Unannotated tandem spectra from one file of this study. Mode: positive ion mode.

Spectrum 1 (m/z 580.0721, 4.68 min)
138.0554 : 1366, 166.0500 : 8042, 178.0502 : 4270, 198.0550 : 1084, 207.9758 : 1216, 216.0656 : 1853, 235.0717 : 916, 265.0734 : 10000, 316.0813 : 839, 343.9923 : 5410, 358.0091 : 2074, 385.0205 : 854, 387.0344 : 3748, 580.0702 : 3462

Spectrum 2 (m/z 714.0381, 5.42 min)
138.0554 : 1780, 158.0839 : 948, 166.0500 : 10000, 169.0527 : 567, 207.9759 : 732, 209.9738 : 1262, 237.0022 : 2192, 239.0002 : 2372, 246.9864 : 872, 248.9842 : 745, 292.0081 : 2238, 294.0058 : 2172, 502.9899 : 1004, 530.9866 : 637

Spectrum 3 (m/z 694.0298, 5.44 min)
138.0554 : 2058, 158.0839 : 754, 166.0500 : 10000, 169.0527 : 412, 207.9759 : 921, 233.9911 : 473, 237.0024 : 3174, 246.9866 : 1492, 247.9704 : 694, 264.9972 : 327, 274.9818 : 332, 292.0081 : 3469, 360.0247 : 351, 500.9929 : 510

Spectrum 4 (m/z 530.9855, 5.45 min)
85.0398 : 2783, 158.0841 : 6865, 169.0527 : 3250, 207.9762 : 3704, 209.9737 : 3105, 235.9889 : 2426, 237.0023 : 9033, 239.0004 : 9199, 246.9866 : 7764, 247.9703 : 3137, 248.9845 : 5986, 249.9687 : 2561, 292.0082 : 10000, 294.0057 : 9810

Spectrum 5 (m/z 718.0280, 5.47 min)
166.0498 : 1219, 167.0539 : 715, 168.0533 : 274, 184.0737 : 370, 188.0324 : 976, 209.9752 : 361, 239.0005 : 581, 240.0017 : 328, 258.9845 : 1143, 277.1196 : 264, 294.0081 : 340, 295.0090 : 359, 314.9770 : 284, 718.0259 : 10000

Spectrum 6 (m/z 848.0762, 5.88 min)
168.0654 : 2294, 178.0499 : 10000, 207.9759 : 2822, 209.9738 : 2793, 235.0711 : 3289, 246.9863 : 2981, 248.9828 : 2839, 265.0731 : 3022, 276.9994 : 2119, 278.9958 : 1986, 279.0887 : 4604, 291.0887 : 2603, 358.0078 : 5947, 360.0037 : 5322

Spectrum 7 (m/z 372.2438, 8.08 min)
90.9767 : 186, 268.2634 : 1349, 269.2669 : 5269, 356.2124 : 303, 372.2434 : 10000

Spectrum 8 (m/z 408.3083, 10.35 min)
81.0187 : 7456, 94.0264 : 2642, 108.0421 : 746, 136.0738 : 1046, 150.0891 : 1433, 164.1048 : 1379, 178.1205 : 1641, 192.1364 : 1292, 206.1518 : 1364, 221.1753 : 2411, 236.1619 : 1267, 248.1622 : 972, 250.1779 : 10000, 266.1728 : 2935

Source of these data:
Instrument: Q Exactive
Preparation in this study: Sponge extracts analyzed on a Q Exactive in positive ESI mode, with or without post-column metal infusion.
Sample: material: sponge extract; method: positive mode, no metal infusion
Project: 06102022 QE pos-mode
Repository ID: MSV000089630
